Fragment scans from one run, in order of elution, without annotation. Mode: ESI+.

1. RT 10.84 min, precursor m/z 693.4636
[
	181.051|94
	185.011|119
	189.008|324
	215.020|84
	225.042|170
	229.035|100
	239.057|142
	245.035|91
	334.163|87
	335.167|342
	337.113|156
	337.165|999
	337.270|128
	338.174|159
	339.158|182
	355.188|225
	379.285|176
	622.029|125
]

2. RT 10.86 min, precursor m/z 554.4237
[
	131.000|113
	149.012|204
	167.024|121
	207.131|63
	223.050|162
	244.152|117
	247.240|48
	271.153|44
	321.211|228
	339.220|999
	339.289|108
	340.224|218
	357.231|155
	358.228|50
	376.272|143
	376.776|72
	395.254|118
	413.265|67
]

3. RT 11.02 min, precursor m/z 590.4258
[
	95.086|62
	189.121|114
	198.128|60
	210.127|999
	219.018|81
	219.132|243
	321.278|324
	322.281|65
	335.225|129
	359.225|876
	360.227|193
	377.235|657
	378.239|156
	400.273|303
	400.778|164
	401.237|376
	402.237|100
	419.247|240
]

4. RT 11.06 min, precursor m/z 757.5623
[
	377.266|232
	378.268|57
	403.282|999
	404.285|251
]

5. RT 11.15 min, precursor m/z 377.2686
[
	95.049|59
	96.053|12
	98.975|15
	107.083|11
	113.059|281
	114.063|16
	125.020|60
	126.024|12
	171.033|12
	187.030|14
	277.251|25
	295.262|97
	296.261|18
	317.243|16
	351.218|36
	352.221|24
	370.226|12
	377.265|999
]

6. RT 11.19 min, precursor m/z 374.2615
[
	95.049|95
	98.977|249
	109.099|83
	113.060|999
	114.065|67
	116.987|142
	125.022|158
	134.997|72
	145.098|107
	177.005|134
	197.123|80
	219.021|108
	277.254|137
	295.265|320
	333.199|85
	351.219|392
	352.230|87
	369.228|229
]

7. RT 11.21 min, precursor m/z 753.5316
[
	377.266|999
	378.270|206
	399.250|629
	400.253|181
	403.281|60
]

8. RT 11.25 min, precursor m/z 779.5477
[
	399.251|694
	400.254|190
	403.282|999
	404.286|227
	405.292|118
	481.311|42
]

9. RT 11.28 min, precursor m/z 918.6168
[
	319.241|44
	337.251|264
	338.255|76
	357.280|41
	490.294|999
	491.298|233
	492.305|74
	508.309|116
	509.306|58
	526.317|103
	846.563|42
]

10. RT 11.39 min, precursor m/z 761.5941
[
	184.076|45
	381.296|438
	382.301|115
	403.282|999
	404.283|239
	446.293|47
]

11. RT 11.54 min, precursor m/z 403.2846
[
	95.046|36
	109.065|51
	113.061|229
	123.083|36
	125.022|107
	137.060|681
	138.063|89
	149.097|40
	151.075|45
	163.077|40
	177.091|250
	178.096|40
	191.104|88
	403.281|999
]

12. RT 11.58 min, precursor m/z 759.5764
[
	184.074|79
	379.283|229
	380.286|76
	381.299|86
	403.281|999
	404.286|245
]

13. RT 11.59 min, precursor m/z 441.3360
[
	158.034|529
	159.037|54
	160.048|68
	165.092|45
	176.046|25
	199.070|66
	305.282|268
	306.285|59
	441.330|999
]

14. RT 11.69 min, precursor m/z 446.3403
[
	150.069|58
	151.075|999
	152.079|99
	165.092|222
	175.115|47
	177.089|59
	191.107|350
	192.109|44
	205.123|124
	400.329|67
	428.330|48
	446.335|52
]

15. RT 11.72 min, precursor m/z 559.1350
[
	223.061|62
	224.068|26
	225.043|50
	226.053|27
	227.040|50
	228.022|19
	228.051|16
	286.009|22
	287.008|46
	299.061|26
	300.061|55
	301.064|41
	305.028|16
	355.073|17
	356.080|34
	357.068|34
	358.071|25
	559.132|999
]

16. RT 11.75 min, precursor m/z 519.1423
[
	147.067|110
	148.063|68
	149.047|130
	167.056|441
	168.054|94
	225.041|61
	239.094|170
	281.054|174
	283.031|167
	299.063|999
	300.064|307
	301.061|153
	326.963|129
	344.975|303
	345.974|104
	346.976|64
	359.022|77
	360.027|56
]

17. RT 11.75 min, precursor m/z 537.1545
[
	167.055|93
	207.031|110
	223.064|662
	224.067|120
	225.043|686
	226.044|114
	227.037|88
	267.001|206
	281.051|126
	285.010|999
	286.010|240
	287.008|134
	299.062|761
	300.064|213
	355.070|899
	356.071|284
	357.069|204
	535.272|154
]

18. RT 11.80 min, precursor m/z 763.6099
[
	250.178|42
	355.264|45
	379.282|999
	380.286|231
	381.288|41
	407.313|472
	408.317|110
]

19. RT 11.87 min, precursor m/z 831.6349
[
	387.288|41
	407.312|207
	408.318|46
	447.309|999
	448.312|281
]

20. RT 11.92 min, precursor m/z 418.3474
[
	136.051|185
	137.060|999
	138.067|290
	150.069|91
	152.038|62
	153.056|52
	163.076|160
	175.075|70
	177.092|947
	178.095|131
	185.010|56
	189.005|74
	191.107|215
	203.021|56
	255.212|89
	273.222|74
	400.333|281
	418.344|191
]

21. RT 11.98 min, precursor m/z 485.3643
[
	93.074|35
	109.107|28
	135.116|29
	149.138|36
	162.092|29
	169.018|28
	173.128|35
	187.078|37
	199.978|28
	202.061|37
	209.079|46
	219.173|29
	228.225|31
	252.947|34
	339.224|38
	482.368|58
	483.343|397
	485.358|999
]

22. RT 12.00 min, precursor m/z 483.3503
[
	85.030|26
	97.027|25
	109.105|23
	140.980|24
	181.053|32
	185.009|26
	202.063|28
	205.882|25
	246.957|23
	281.117|25
	317.250|27
	321.314|31
	337.220|26
	339.222|33
	409.219|30
	465.325|27
	481.363|199
	483.345|999
]

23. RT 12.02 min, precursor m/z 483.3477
[
	84.978|23
	165.087|34
	177.975|30
	179.066|31
	189.164|22
	199.087|41
	199.943|26
	221.119|28
	223.095|26
	249.837|24
	256.273|25
	289.949|23
	339.216|25
	352.105|23
	370.345|23
	394.228|22
	481.362|148
	483.345|999
]

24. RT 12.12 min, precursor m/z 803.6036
[
	361.270|40
	405.298|849
	406.300|227
	421.293|999
	422.295|260
]

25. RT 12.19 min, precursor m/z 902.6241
[
	147.119|53
	201.164|54
	236.096|62
	321.255|76
	339.263|101
	340.271|59
	357.274|159
	492.311|999
	493.266|64
	493.315|346
	494.313|69
	503.364|49
]

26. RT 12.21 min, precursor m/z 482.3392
[
	165.087|45
	167.975|43
	171.008|37
	186.067|111
	187.076|58
	193.086|62
	204.076|41
	215.129|38
	227.100|108
	228.112|57
	239.094|77
	260.893|41
	265.106|42
	319.263|514
	320.265|99
	367.261|43
	441.366|42
	482.337|999
]

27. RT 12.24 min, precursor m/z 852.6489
[
	319.263|60
	393.299|141
	481.365|101
	482.335|999
	483.341|275
	484.352|61
]

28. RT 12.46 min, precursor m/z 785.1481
[
	81.069|44
	117.053|46
	125.064|47
	147.113|70
	184.074|829
	185.072|49
	195.136|46
	203.062|53
	312.294|87
	391.281|54
	403.276|74
	421.326|44
	506.496|98
	507.489|57
	524.503|999
	525.499|328
	526.516|102
	785.146|487
]

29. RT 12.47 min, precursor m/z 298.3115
[
	95.086|69
	100.112|54
	102.095|127
	116.110|115
	133.063|53
	149.136|63
	151.114|54
	221.031|56
	298.309|999
]

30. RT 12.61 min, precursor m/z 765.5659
[
	149.135|76
	163.146|68
	193.126|62
	215.182|70
	261.188|72
	309.260|558
	310.259|132
	319.239|80
	337.253|185
	355.262|640
	356.262|197
	357.279|785
	358.281|251
	373.273|999
	374.276|294
	391.283|410
	392.288|150
	405.288|75
]

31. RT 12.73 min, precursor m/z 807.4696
[
	125.022|129
	180.103|715
	184.075|562
	204.087|131
	297.129|131
	301.158|812
	302.164|330
	390.340|154
	405.303|999
	406.306|411
	423.308|946
	424.315|319
	462.205|200
	501.311|150
	584.270|268
	585.269|136
	666.398|188
	667.393|149
]

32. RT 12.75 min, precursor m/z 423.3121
[
	105.074|69
	109.099|96
	136.036|107
	137.098|77
	157.103|67
	165.095|58
	169.021|99
	177.157|66
	191.034|71
	217.196|103
	237.111|64
	283.247|60
	303.036|64
	363.296|92
	405.349|67
	407.386|64
	420.286|73
	423.309|999
]

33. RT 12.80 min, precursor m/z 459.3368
[
	109.097|45
	119.084|47
	144.079|184
	145.083|57
	151.989|56
	175.034|48
	193.084|44
	209.088|46
	222.075|47
	223.083|110
	224.095|999
	225.101|260
	237.101|193
	279.138|49
	375.238|47
	431.342|86
	456.413|51
	459.337|488
]

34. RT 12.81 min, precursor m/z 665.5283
[
	148.999|63
	152.133|70
	175.021|64
	236.241|61
	259.090|73
	294.279|88
	312.291|196
	327.186|62
	332.249|63
	337.196|58
	365.144|78
	439.200|61
	495.266|68
	496.461|78
	524.504|999
	525.507|244
	622.035|222
	663.479|96
]

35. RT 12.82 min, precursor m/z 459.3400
[
	95.081|50
	171.118|44
	223.084|97
	224.096|999
	225.101|263
	235.088|48
	237.103|192
	238.103|47
	431.339|87
	432.339|55
	459.338|662
]

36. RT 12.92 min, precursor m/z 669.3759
[
	286.029|164
	288.020|41
	306.280|999
	307.283|188
	318.054|111
	319.058|49
	346.085|61
	364.095|116
	365.097|41
	366.090|40
	407.137|43
	496.472|75
	622.023|49
]

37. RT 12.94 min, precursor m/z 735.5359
[
	111.115|98
	134.984|113
	151.078|82
	152.992|115
	184.075|109
	592.438|999
	593.444|477
	594.448|106
	610.445|784
	611.452|324
	612.445|121
	621.482|142
	622.492|98
	717.516|737
	718.526|416
	719.515|128
	733.473|88
	735.527|513
]

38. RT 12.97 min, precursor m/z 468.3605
[
	109.099|53
	121.101|28
	138.016|22
	155.031|26
	165.092|34
	186.063|243
	204.079|39
	233.011|25
	262.247|24
	305.278|90
	313.269|22
	405.183|27
	468.358|999
]

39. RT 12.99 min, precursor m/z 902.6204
[
	321.254|45
	339.270|140
	357.279|97
	492.312|999
	493.314|315
	494.318|58
	510.321|45
]

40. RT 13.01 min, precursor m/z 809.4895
[
	180.102|730
	181.108|103
	184.073|999
	285.126|122
	303.136|80
	303.173|590
	304.175|134
	461.192|81
	462.204|94
	468.355|77
	488.291|56
	501.309|121
	586.281|126
	587.297|50
	666.406|59
	667.393|90
	791.485|51
	792.488|51
]

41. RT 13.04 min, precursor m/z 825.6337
[
	357.279|178
	358.282|47
	379.304|61
	397.309|999
	398.315|287
	399.320|45
]

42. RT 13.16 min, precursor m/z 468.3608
[
	123.043|16
	159.070|13
	160.077|121
	165.089|15
	175.084|20
	186.064|230
	187.035|13
	187.071|34
	204.072|18
	205.126|15
	217.126|18
	227.105|19
	285.184|34
	305.282|105
	306.282|26
	337.152|14
	465.363|15
	468.358|999
]

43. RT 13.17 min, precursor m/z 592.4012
[
	150.067|202
	151.075|554
	152.080|151
	164.082|49
	184.068|66
	191.106|259
	192.113|51
	216.079|44
	311.221|93
	312.231|44
	316.202|102
	416.364|999
	417.369|396
	418.372|46
]

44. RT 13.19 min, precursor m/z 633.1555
[
	133.102|47
	223.067|60
	225.046|52
	227.043|58
	286.012|38
	287.012|98
	300.065|61
	301.058|65
	355.073|54
	356.074|84
	357.061|70
	358.066|39
	359.061|49
	361.025|58
	494.497|42
	616.504|44
	631.457|70
	633.149|999
]

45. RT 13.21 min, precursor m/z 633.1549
[
	223.065|39
	224.061|19
	225.051|31
	227.038|24
	285.008|46
	286.009|26
	287.007|34
	299.064|38
	300.061|34
	301.062|43
	302.065|21
	355.068|41
	356.071|37
	357.069|86
	358.068|48
	361.031|32
	373.099|18
	633.149|999
]

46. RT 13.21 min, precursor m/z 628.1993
[
	167.056|80
	223.065|677
	224.065|112
	225.043|425
	226.044|72
	266.998|80
	281.052|102
	285.010|470
	286.010|144
	299.062|650
	300.062|143
	301.061|78
	355.070|999
	356.072|313
	357.067|152
	359.029|288
	360.028|89
	371.101|127
]

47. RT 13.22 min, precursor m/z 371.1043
[
	167.055|113
	169.032|89
	225.042|70
	266.999|410
	267.997|63
	268.978|437
	269.977|108
	270.976|84
	281.055|101
	283.028|195
	285.010|999
	286.010|182
	287.009|111
	299.062|452
	300.061|126
	301.063|74
	303.025|121
	355.066|58
]

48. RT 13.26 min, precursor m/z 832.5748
[
	262.251|200
	263.255|61
	280.260|133
	281.266|56
	313.274|999
	314.278|171
	315.276|49
	360.233|169
	404.312|76
	422.325|199
	423.327|51
	434.266|109
	654.492|105
	655.483|44
	672.496|326
	673.501|113
]

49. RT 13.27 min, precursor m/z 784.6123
[
	184.073|341
	249.183|42
	339.271|63
	357.277|999
	358.280|297
	713.550|54
]

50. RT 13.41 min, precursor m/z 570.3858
[
	147.117|45
	182.050|999
	183.054|128
	194.050|312
	196.066|179
	250.113|249
	283.264|40
	284.290|84
	311.296|41
	502.320|189
	503.320|95
	514.323|200
	515.318|64
	570.385|291
]

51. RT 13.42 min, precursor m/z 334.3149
[
	79.055|82
	98.060|161
	110.097|90
	124.075|66
	165.123|72
	166.123|71
	167.997|54
	179.112|58
	217.885|58
	280.299|54
	326.069|54
	331.211|76
	334.311|999
]

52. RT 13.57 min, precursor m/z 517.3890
[
	95.078|55
	121.100|55
	135.114|56
	149.018|59
	149.133|87
	162.027|55
	230.191|71
	253.188|60
	254.196|58
	277.139|64
	336.294|63
	356.326|223
	370.329|67
	370.381|58
	377.009|58
	515.405|70
	517.385|999
]

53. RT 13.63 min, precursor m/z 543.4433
[
	89.002|57
	107.090|73
	109.102|48
	137.096|138
	165.091|999
	166.097|233
	187.145|47
	203.107|71
	205.193|47
	245.231|46
	256.258|64
	270.285|48
	284.271|48
	286.064|46
	311.290|59
	385.335|56
	475.299|53
	543.450|50
]

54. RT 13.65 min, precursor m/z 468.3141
[
	98.108|45
	202.080|51
	214.049|48
	228.066|251
	230.082|42
	230.243|43
	231.091|49
	244.096|42
	246.077|195
	302.137|54
	314.190|42
	399.792|49
	450.227|43
	450.299|999
	451.303|410
	452.312|50
	465.376|90
	468.313|364
]

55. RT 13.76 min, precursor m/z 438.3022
[
	121.100|71
	158.055|69
	172.082|132
	186.055|510
	198.055|673
	200.072|577
	210.095|69
	214.088|94
	216.064|467
	217.061|91
	240.103|85
	242.083|67
	262.130|72
	282.144|64
	336.193|84
	420.290|999
	421.297|206
	438.303|371
]

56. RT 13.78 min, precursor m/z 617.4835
[
	195.098|143
	289.939|112
	292.924|142
	335.220|668
	336.215|168
	337.231|295
	339.253|273
	351.966|220
	352.942|188
	393.974|170
	413.973|128
	415.966|310
	475.995|277
	477.979|325
	540.008|656
	558.015|287
	615.462|157
	617.476|999
]

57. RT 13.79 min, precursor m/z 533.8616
[
	121.102|78
	126.052|150
	138.055|561
	139.058|62
	144.068|72
	168.064|81
	252.266|133
	264.225|74
	264.270|999
	265.275|87
	282.275|171
	305.122|90
	361.191|254
	417.226|62
	417.261|85
	495.294|174
	502.508|77
	520.510|93
]

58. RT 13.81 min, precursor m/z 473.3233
[
	249.065|540
	250.069|70
	305.131|696
	306.131|106
	331.280|41
	361.194|999
	362.196|236
	363.200|55
	417.253|150
	471.350|59
]

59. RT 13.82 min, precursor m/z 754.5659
[
	184.076|88
	256.215|34
	260.225|33
	313.266|39
	320.285|43
	342.278|115
	344.294|57
	388.270|37
	407.369|47
	454.289|73
	679.521|47
	680.543|33
	720.403|36
	736.555|43
	751.548|39
	752.532|59
	752.597|43
	754.559|999
]

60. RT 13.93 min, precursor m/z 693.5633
[
	224.149|49
	266.284|54
	300.288|51
	307.272|72
	308.297|58
	326.305|227
	395.261|65
	446.343|61
	522.508|47
	523.527|95
	524.508|119
	534.526|73
	535.528|70
	552.443|85
	552.534|999
	553.539|284
	554.540|128
	691.520|175
]

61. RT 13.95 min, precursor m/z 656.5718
[
	109.103|60
	147.116|126
	221.162|63
	233.090|69
	254.284|68
	264.270|209
	282.279|999
	283.284|204
	341.261|64
	355.261|137
	357.276|93
	372.253|66
	447.299|68
	527.486|62
	626.544|84
	638.557|77
	639.533|126
	653.449|66
]

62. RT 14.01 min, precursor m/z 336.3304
[
	97.103|45
	107.088|78
	111.084|59
	111.121|47
	114.092|57
	124.077|63
	125.066|48
	135.113|97
	149.136|53
	152.096|51
	166.136|44
	171.146|46
	256.263|72
	292.292|45
	317.319|44
	336.327|999
]

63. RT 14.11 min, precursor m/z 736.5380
[
	134.980|30
	184.071|43
	264.272|22
	265.272|11
	282.279|68
	300.290|30
	313.272|12
	320.256|14
	482.314|29
	536.500|20
	554.515|60
	555.519|39
	556.521|17
	572.527|21
	573.528|17
	600.514|14
	621.476|15
	736.533|999
]

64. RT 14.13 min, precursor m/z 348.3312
[
	107.089|332
	112.076|999
	113.078|246
	121.110|283
	138.061|191
	140.104|213
	143.117|218
	166.127|231
	235.094|193
	263.242|191
	265.260|211
	287.231|253
	294.314|223
	346.330|191
]

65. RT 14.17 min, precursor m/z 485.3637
[
	112.119|24
	157.073|26
	165.053|25
	166.011|31
	177.131|33
	228.197|24
	228.230|60
	235.127|24
	255.232|34
	281.118|28
	283.255|52
	313.273|33
	346.077|24
	432.380|24
	483.383|168
	485.359|999
]

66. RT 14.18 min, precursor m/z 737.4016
[
	184.074|41
	286.025|167
	288.027|58
	318.050|120
	320.049|90
	342.278|999
	343.283|274
	344.289|52
	346.088|59
	705.363|295
	706.373|161
	707.364|113
	708.379|42
	735.518|46
]

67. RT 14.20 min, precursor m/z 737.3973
[
	184.073|180
	286.032|302
	287.030|75
	288.017|108
	318.052|191
	320.048|104
	342.277|999
	343.284|277
	344.284|63
	346.087|80
	433.228|69
	443.359|102
	705.372|178
	706.365|141
	707.382|102
	735.396|61
	735.498|63
	735.554|134
]

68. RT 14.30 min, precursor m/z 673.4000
[
	184.073|72
	308.295|999
	309.262|47
	309.300|209
	316.076|49
	334.080|141
	335.086|47
	377.173|48
	494.493|44
	641.369|96
	642.372|62
]

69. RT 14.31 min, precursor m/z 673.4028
[
	184.071|65
	200.165|77
	308.294|999
	309.298|230
	334.085|183
	641.367|103
	642.374|43
]

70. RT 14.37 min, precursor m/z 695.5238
[
	109.099|71
	163.079|70
	189.128|91
	190.906|83
	319.227|66
	326.307|209
	339.269|72
	395.255|511
	396.254|145
	414.300|105
	522.517|99
	534.522|67
	552.432|92
	552.534|999
	553.540|401
	555.550|72
	693.515|119
	695.521|543
]

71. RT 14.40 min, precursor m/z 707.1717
[
	134.983|242
	135.115|58
	223.063|117
	225.052|60
	227.038|62
	299.067|60
	300.060|65
	301.060|72
	355.072|70
	356.075|93
	357.071|97
	358.065|69
	373.092|70
	573.492|104
	595.469|207
	596.468|118
	597.482|109
	707.166|999
]

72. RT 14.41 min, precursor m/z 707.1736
[
	167.056|27
	223.063|45
	225.052|32
	285.010|42
	287.008|35
	299.064|77
	300.066|31
	301.060|55
	355.071|70
	356.072|69
	357.069|109
	358.068|36
	359.031|42
	360.028|38
	361.029|56
	371.100|28
	595.471|33
	707.168|999
]

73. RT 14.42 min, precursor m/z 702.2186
[
	167.056|130
	223.065|479
	224.065|111
	225.044|284
	281.051|105
	285.010|373
	286.010|92
	299.062|549
	300.063|151
	341.018|123
	355.070|999
	356.071|332
	357.069|149
	359.030|490
	360.029|144
	361.027|97
	371.103|203
	429.089|192
]

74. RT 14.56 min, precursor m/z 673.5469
[
	145.100|72
	149.133|41
	159.117|52
	215.181|69
	227.145|110
	233.155|57
	245.154|188
	265.254|60
	309.258|416
	310.261|103
	319.242|52
	337.251|374
	338.255|83
	355.261|999
	356.267|300
	357.277|90
	373.274|56
]

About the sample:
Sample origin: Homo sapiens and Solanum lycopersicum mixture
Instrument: maXis
This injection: serum percent: 0; extract: 70/30 methanol/water, SPE Oasis HLB; material: mixture of human serum (NIST SRM 1950), human fecal extracts and tomato seedling extract
Project: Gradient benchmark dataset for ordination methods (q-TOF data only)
